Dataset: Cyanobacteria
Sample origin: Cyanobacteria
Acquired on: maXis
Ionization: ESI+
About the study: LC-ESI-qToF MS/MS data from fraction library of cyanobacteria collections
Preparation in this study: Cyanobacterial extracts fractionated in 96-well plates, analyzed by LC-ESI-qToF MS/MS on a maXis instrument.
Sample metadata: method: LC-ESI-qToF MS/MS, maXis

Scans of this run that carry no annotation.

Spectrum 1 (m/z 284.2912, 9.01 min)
mz = np.array([284.2948, 282.2767, 265.2528, 262.2053, 232.0564, 222.8692, 218.1085, 209.0404, 204.1376, 195.1732, 195.0592, 185.1081, 182.1658, 167.9934, 135.0811, 130.1187, 116.1066, 111.1142, 110.1012, 107.0837, 102.0894, 79.9674])
rel = np.array([100.0, 6.1, 4.7, 5.1, 5.6, 5.1, 6.0, 8.0, 5.2, 7.0, 4.6, 5.6, 4.6, 5.6, 7.5, 4.9, 6.5, 5.5, 5.6, 4.6, 5.7, 4.9])

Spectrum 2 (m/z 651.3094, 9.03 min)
mz = np.array([651.3171, 649.4463, 633.3059, 605.3100, 602.2785, 601.2811, 593.2954, 592.2917, 591.2897, 590.2842, 589.2810, 574.2909, 573.2944, 563.2949, 562.2880, 561.2841, 517.2555, 515.2429, 487.2147, 475.2070, 461.2339, 369.2903])
rel = np.array([100.0, 1.1, 2.0, 1.0, 1.8, 4.1, 1.5, 2.3, 6.8, 7.2, 21.8, 1.2, 1.0, 2.5, 5.4, 15.1, 1.2, 1.4, 1.1, 1.0, 1.0, 1.7])

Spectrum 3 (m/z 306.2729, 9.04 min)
mz = np.array([306.2754, 304.3141, 286.1771, 285.1612, 279.9958, 266.0703, 265.7879, 261.9474, 245.2288, 166.1284, 153.0869])
rel = np.array([100.0, 14.0, 7.6, 8.1, 6.8, 7.6, 7.6, 9.1, 10.1, 9.1, 9.5])

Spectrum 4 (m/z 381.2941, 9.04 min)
mz = np.array([381.2953, 377.2596, 341.1808, 338.1695, 336.1742, 316.2345, 315.2291, 306.2724, 300.1401, 271.2090, 247.2588, 233.0608, 232.0775, 213.1636, 209.0489, 191.1816, 161.0554, 147.1159, 142.0880, 127.1065, 109.0991, 66.0653])
rel = np.array([100.0, 4.6, 8.1, 4.6, 4.4, 4.7, 4.7, 6.6, 6.1, 5.7, 4.9, 6.0, 4.4, 4.4, 5.1, 4.5, 5.8, 4.6, 4.9, 5.2, 6.0, 6.0])

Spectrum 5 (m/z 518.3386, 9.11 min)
mz = np.array([518.3453, 515.3730, 501.3236, 500.3510, 481.1817, 451.2112, 395.2311, 387.2167, 381.3181, 329.2484, 297.1327, 276.9739, 276.0844, 273.2201, 269.1326, 253.0532, 221.1434, 221.0676, 216.1906, 208.0564, 191.1846, 128.0711])
rel = np.array([100.0, 11.3, 13.3, 11.8, 9.6, 14.0, 8.9, 9.0, 10.9, 9.2, 16.2, 10.6, 14.8, 13.7, 10.2, 14.2, 8.5, 11.6, 9.6, 15.2, 9.0, 9.2])

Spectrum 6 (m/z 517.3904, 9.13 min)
mz = np.array([517.3954, 514.3481, 500.3249, 499.2154, 479.3545, 476.2608, 441.2957, 437.2642, 389.0788, 276.1264, 276.0856, 273.2271, 273.1910, 221.0671, 211.1316, 176.1272, 149.0447, 148.0394, 141.0744, 122.0972, 110.0991, 109.0262])
rel = np.array([100.0, 6.8, 13.0, 7.6, 14.3, 6.8, 6.8, 7.0, 7.0, 7.0, 9.1, 5.7, 6.6, 17.2, 6.4, 7.7, 6.3, 5.7, 6.3, 6.8, 6.8, 5.9])

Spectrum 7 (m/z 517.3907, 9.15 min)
mz = np.array([515.4135, 515.3624, 500.3322, 485.7852, 485.2852, 479.3516, 475.2367, 473.3773, 451.1951, 449.3245, 436.2484, 434.2575, 400.2786, 398.2815, 382.8468, 360.2242, 221.0665, 208.0644, 177.1112, 158.9760, 142.0809, 140.0694])
rel = np.array([41.0, 84.7, 52.8, 38.2, 40.3, 100.0, 33.3, 33.3, 54.2, 47.2, 50.0, 78.5, 43.1, 54.8, 32.6, 69.4, 34.0, 35.4, 34.7, 34.7, 34.7, 59.0])

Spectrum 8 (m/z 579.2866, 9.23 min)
mz = np.array([577.3597, 577.2767, 576.5616, 576.3976, 564.2748, 562.2805, 551.2899, 551.1668, 510.2914, 463.2239, 453.3259, 435.2269, 431.1420, 421.2365, 345.2297, 317.0036, 305.1852, 275.2710, 275.1093, 269.2192, 236.0544, 159.1268])
rel = np.array([74.2, 70.3, 45.3, 100.0, 41.4, 40.6, 77.3, 37.5, 41.4, 75.0, 43.7, 39.8, 38.3, 39.8, 39.0, 41.4, 49.2, 43.0, 37.5, 44.5, 41.4, 36.7])

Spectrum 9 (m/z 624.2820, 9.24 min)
mz = np.array([624.2874, 606.2751, 605.2776, 574.2510, 573.2501, 564.2688, 550.2621, 547.2638, 546.2554, 545.2529, 535.2740, 514.2342, 513.2298, 509.2834, 505.2440, 503.2354, 486.2081, 485.2324, 475.2088, 460.2348, 459.2135, 421.2503])
rel = np.array([100.0, 10.1, 38.6, 8.6, 32.5, 13.2, 14.1, 7.3, 21.8, 75.8, 7.2, 8.7, 7.5, 7.3, 7.3, 11.3, 10.9, 10.2, 10.2, 8.2, 16.4, 10.3])

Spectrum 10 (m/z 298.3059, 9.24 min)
mz = np.array([296.1545, 271.1984, 259.1659, 258.2743, 257.2674, 256.2632, 254.0840, 251.1991, 222.1303, 211.0973, 199.1612, 161.1314, 159.1343, 151.1456, 116.1033, 102.0895])
rel = np.array([6.6, 6.9, 5.9, 6.3, 33.9, 100.0, 8.3, 7.2, 9.1, 5.6, 6.5, 7.2, 8.1, 5.6, 7.8, 6.6])

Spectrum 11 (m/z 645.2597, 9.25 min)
mz = np.array([645.2676, 643.4260, 613.2390, 598.2220, 595.2325, 586.2508, 585.2412, 569.2387, 537.2219, 526.1996, 501.2055, 499.2256, 487.2646, 470.3297, 441.8983, 376.6765, 369.1058, 331.1470, 330.1409, 312.1323, 301.0548, 288.3192])
rel = np.array([100.0, 8.6, 6.3, 5.4, 17.9, 8.9, 17.7, 6.5, 15.1, 7.0, 6.4, 5.2, 5.2, 6.3, 5.5, 5.6, 6.4, 5.1, 5.0, 5.5, 5.0, 5.8])

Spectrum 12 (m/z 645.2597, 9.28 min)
mz = np.array([645.2666, 643.3911, 642.4399, 614.2478, 600.7164, 595.2311, 587.2582, 586.2490, 585.2495, 574.3932, 545.2388, 539.2561, 538.2324, 508.1828, 507.1306, 459.3451, 433.2307, 342.1926, 331.2119, 205.1283, 179.1058, 162.0977])
rel = np.array([100.0, 8.1, 4.7, 5.5, 5.0, 5.3, 10.0, 10.0, 9.7, 4.6, 5.8, 5.2, 9.1, 4.9, 4.5, 4.8, 5.0, 5.0, 5.0, 4.9, 4.5, 5.4])

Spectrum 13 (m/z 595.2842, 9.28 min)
mz = np.array([595.2885, 593.2695, 592.2560, 578.2886, 577.2844, 569.2982, 567.2943, 552.2864, 551.3005, 550.2878, 549.2838, 524.3093, 524.2708, 523.3049, 521.2896, 508.2815, 503.2435, 495.2682, 465.2266, 452.2164, 422.2435, 406.2192])
rel = np.array([100.0, 7.0, 8.7, 13.8, 24.0, 9.7, 19.7, 13.1, 17.1, 11.8, 14.3, 10.3, 8.1, 30.6, 12.8, 9.5, 7.6, 6.5, 11.8, 6.5, 7.4, 9.9])

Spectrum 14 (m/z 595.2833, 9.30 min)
mz = np.array([595.2906, 593.2731, 578.2768, 577.2753, 567.2883, 566.2798, 552.3038, 551.2999, 549.2781, 538.2499, 525.2899, 524.3011, 523.3013, 503.2492, 478.2324, 477.2236, 465.2185, 461.2344, 450.2383, 421.2376, 421.2084, 407.2312])
rel = np.array([100.0, 2.2, 3.4, 9.7, 3.0, 2.3, 2.1, 2.5, 5.0, 2.1, 2.3, 3.0, 5.2, 3.9, 2.2, 4.6, 2.0, 2.2, 2.0, 3.2, 2.7, 2.0])

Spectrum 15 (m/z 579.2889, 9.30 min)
mz = np.array([579.2950, 562.2872, 561.2865, 551.3038, 551.2683, 545.4620, 535.2695, 533.2588, 523.3069, 487.2468, 476.2561, 474.2380, 462.2375, 461.2296, 460.2297, 450.2354, 448.2337, 446.2111, 433.2423, 423.2530, 416.9214, 407.2234])
rel = np.array([100.0, 15.1, 37.3, 6.8, 6.4, 3.5, 6.9, 5.2, 6.1, 6.6, 4.0, 3.8, 6.4, 19.9, 7.5, 5.3, 4.1, 3.6, 4.1, 5.2, 3.5, 4.7])

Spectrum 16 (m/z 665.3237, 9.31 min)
mz = np.array([665.3317, 663.3077, 662.7561, 601.2802, 593.3055, 592.3802, 592.2896, 591.2928, 590.2856, 589.2789, 575.3007, 574.2891, 573.2809, 563.2795, 562.2933, 561.2827, 515.2460, 500.2218, 476.2288, 461.2396, 460.2285, 283.2737])
rel = np.array([100.0, 4.4, 3.5, 12.8, 4.3, 3.4, 7.5, 16.5, 20.9, 52.1, 8.6, 4.0, 3.9, 6.9, 6.6, 31.4, 8.4, 6.4, 4.3, 3.9, 3.7, 3.5])

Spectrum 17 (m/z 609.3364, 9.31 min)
mz = np.array([609.3407, 607.3294, 606.3926, 606.3268, 588.2654, 582.3036, 581.3099, 576.8811, 533.3614, 522.2928, 507.2675, 495.2837, 463.3976, 435.2568, 426.3859, 422.2368, 421.2386, 371.1080, 362.9375, 315.1315, 304.1670, 287.1949])
rel = np.array([100.0, 8.4, 10.7, 7.3, 7.4, 13.9, 15.7, 7.1, 7.8, 8.1, 7.8, 7.4, 7.3, 7.1, 7.1, 9.7, 17.1, 7.4, 9.4, 7.1, 6.9, 9.5])

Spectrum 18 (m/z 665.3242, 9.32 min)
mz = np.array([665.3333, 663.4385, 647.3191, 602.2825, 601.2843, 593.2998, 592.2943, 591.2941, 590.2867, 589.2815, 576.2959, 575.2994, 574.2911, 564.3154, 563.2943, 562.2895, 561.2847, 487.2443, 487.2195, 474.2380, 473.2246, 461.2389])
rel = np.array([100.0, 1.0, 0.9, 1.4, 3.7, 0.7, 2.5, 5.7, 8.4, 16.3, 0.7, 1.8, 1.2, 1.0, 2.6, 6.3, 12.8, 0.8, 0.7, 1.0, 1.2, 0.9])

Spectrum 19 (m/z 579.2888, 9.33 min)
mz = np.array([579.2955, 563.2891, 562.2883, 561.2865, 552.2637, 551.2661, 533.2566, 523.2940, 522.2892, 521.2473, 515.2433, 507.2773, 491.2388, 477.2645, 473.2328, 462.2376, 461.2313, 460.2248, 449.2294, 447.2153, 433.2335, 422.2415])
rel = np.array([100.0, 5.9, 15.4, 30.1, 3.4, 3.9, 7.8, 3.3, 3.4, 4.3, 3.8, 3.9, 3.3, 3.2, 3.1, 5.1, 17.6, 9.6, 3.6, 3.4, 4.3, 3.4])

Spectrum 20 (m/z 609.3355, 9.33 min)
mz = np.array([609.3411, 607.2709, 581.3075, 577.3928, 536.3071, 523.3342, 522.2905, 517.2241, 493.2570, 476.2568, 474.8376, 421.2381, 401.9259, 357.0922, 290.1808, 283.2591, 275.8919, 271.2637, 267.1624, 213.1231, 158.9685, 117.0573])
rel = np.array([100.0, 10.0, 21.8, 9.4, 11.1, 9.8, 9.0, 9.8, 15.3, 9.2, 9.8, 12.4, 9.6, 10.3, 11.6, 9.6, 9.4, 9.0, 9.2, 11.1, 10.5, 16.6])

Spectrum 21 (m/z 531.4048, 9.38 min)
mz = np.array([529.8304, 529.4081, 529.3433, 528.5521, 511.7585, 496.8362, 490.0326, 469.1055, 460.3619, 406.8051, 406.2152, 362.9383, 345.1598, 327.9275, 303.2347, 275.2020, 221.1586, 177.1672, 164.1519, 162.0525, 157.0500, 147.1163])
rel = np.array([100.0, 86.9, 89.3, 51.2, 60.7, 54.7, 57.1, 57.1, 57.1, 53.6, 50.0, 65.5, 59.5, 73.8, 54.7, 48.8, 54.7, 50.0, 58.3, 54.7, 60.7, 46.4])

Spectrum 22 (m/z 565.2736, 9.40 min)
mz = np.array([563.3954, 563.2655, 562.3718, 539.2947, 538.2803, 537.2805, 536.2399, 509.2552, 492.2469, 491.2399, 464.2228, 463.2151, 450.2332, 449.1998, 437.2297, 436.2300, 435.2168, 409.2381, 362.9256, 226.9509, 173.0796, 158.9643])
rel = np.array([36.8, 13.8, 22.5, 19.8, 44.1, 100.0, 13.2, 25.3, 20.6, 14.0, 13.4, 31.6, 12.4, 27.7, 24.3, 16.8, 20.6, 32.8, 28.5, 24.9, 20.0, 17.4])

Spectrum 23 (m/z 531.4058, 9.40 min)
mz = np.array([531.4114, 529.8073, 529.3876, 529.3180, 528.3593, 516.5097, 511.7580, 496.3213, 494.2263, 491.2841, 463.3040, 401.2841, 319.0869, 307.1981, 280.2495, 256.9599, 226.9494, 213.1669, 181.9888, 181.0530, 157.0998, 97.1085])
rel = np.array([100.0, 5.1, 7.1, 11.1, 5.0, 4.7, 4.6, 4.9, 5.2, 4.7, 4.6, 4.9, 5.0, 5.4, 5.0, 5.2, 4.5, 5.5, 4.5, 5.5, 5.4, 4.7])

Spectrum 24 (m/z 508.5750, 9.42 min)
mz = np.array([508.5818, 506.5277, 506.2826, 505.4027, 505.3444, 499.2516, 457.3387, 446.3105, 439.2458, 429.9979, 427.3237, 422.2907, 350.3028, 330.0687, 327.2077, 322.3070, 226.9472, 226.0777, 222.0234, 204.1917, 192.0635, 160.1346])
rel = np.array([100.0, 3.1, 2.9, 3.9, 5.9, 3.2, 3.2, 3.2, 4.5, 2.8, 2.9, 3.5, 3.5, 3.2, 3.8, 3.5, 2.8, 3.2, 4.0, 2.9, 3.5, 12.7])

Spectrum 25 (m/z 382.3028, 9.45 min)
mz = np.array([382.3083, 380.3223, 380.2929, 379.2419, 373.8046, 365.3189, 329.3160, 323.2240, 296.1064, 285.1078, 269.8726, 255.2145, 244.2111, 243.1828, 237.1624])
rel = np.array([100.0, 6.7, 5.3, 4.8, 4.2, 4.0, 3.0, 3.3, 4.2, 3.8, 3.8, 3.4, 3.9, 3.6, 4.6])

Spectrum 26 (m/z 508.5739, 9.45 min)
mz = np.array([506.4023, 505.3449, 491.3369, 474.3263, 466.3846, 465.3729, 441.3799, 415.7279, 351.3063, 350.3018, 270.3109, 257.3154, 256.3013, 256.2680, 256.0864, 211.1348, 161.1440, 160.1299, 150.1304, 147.0871, 133.0993, 124.0824])
rel = np.array([51.7, 79.2, 50.6, 56.1, 58.2, 50.6, 59.3, 50.6, 59.3, 93.4, 59.3, 61.6, 49.5, 49.5, 49.5, 71.4, 60.5, 100.0, 62.7, 60.5, 53.9, 57.2])

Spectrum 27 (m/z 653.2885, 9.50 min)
mz = np.array([653.2956, 635.2883, 607.2686, 593.2787, 576.2662, 575.2650, 567.2883, 566.2853, 551.2660, 550.2909, 549.2825, 522.2982, 505.2447, 504.2477, 503.2367, 502.2279, 492.2169, 466.2367, 465.2275, 451.2095, 422.2479, 421.2379])
rel = np.array([100.0, 9.9, 6.1, 7.6, 10.2, 14.3, 11.6, 17.8, 6.2, 10.8, 18.2, 7.3, 7.6, 19.9, 19.2, 7.8, 7.8, 6.9, 17.0, 9.8, 16.2, 6.1])

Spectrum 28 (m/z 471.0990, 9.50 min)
mz = np.array([471.1049, 468.2491, 456.4108, 438.3032, 415.1189, 413.3367, 399.6943, 321.8296, 309.2310, 288.0486, 286.0367, 271.1717, 265.9599, 233.0578, 232.1806, 232.1290, 214.1323, 212.0957, 173.1204, 172.1150, 155.1474, 116.0526])
rel = np.array([100.0, 6.3, 7.1, 6.1, 5.4, 5.4, 7.3, 5.2, 5.6, 5.5, 5.5, 7.3, 5.5, 7.7, 5.2, 6.3, 5.6, 5.2, 5.7, 34.2, 7.1, 18.6])

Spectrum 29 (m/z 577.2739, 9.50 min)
mz = np.array([577.2786, 575.4489, 575.3643, 574.4449, 573.4477, 563.2964, 562.2976, 561.2830, 551.2663, 550.2856, 549.2831, 533.2546, 521.2611, 510.3534, 503.2287, 493.2651, 476.2141, 475.2117, 461.2343, 461.1993, 460.2267, 433.1991])
rel = np.array([100.0, 11.2, 4.6, 19.8, 4.9, 5.2, 9.1, 21.5, 9.6, 8.5, 16.2, 5.7, 9.4, 4.4, 5.5, 8.0, 4.9, 4.2, 11.5, 7.3, 6.8, 4.2])

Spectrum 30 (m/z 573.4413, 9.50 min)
mz = np.array([573.4481, 571.3391, 570.4553, 549.2830, 531.2390, 522.2488, 521.2487, 506.1897, 486.4078, 476.3911, 476.2130, 461.1973, 433.1958, 425.2604, 421.2376, 419.2380, 419.1861, 305.1603, 267.1654, 220.9332, 219.1353, 213.1433])
rel = np.array([100.0, 8.3, 5.8, 16.4, 16.0, 5.4, 5.4, 5.9, 6.2, 5.5, 7.6, 12.0, 8.4, 5.3, 7.3, 5.9, 5.4, 5.3, 6.1, 5.5, 5.9, 10.9])
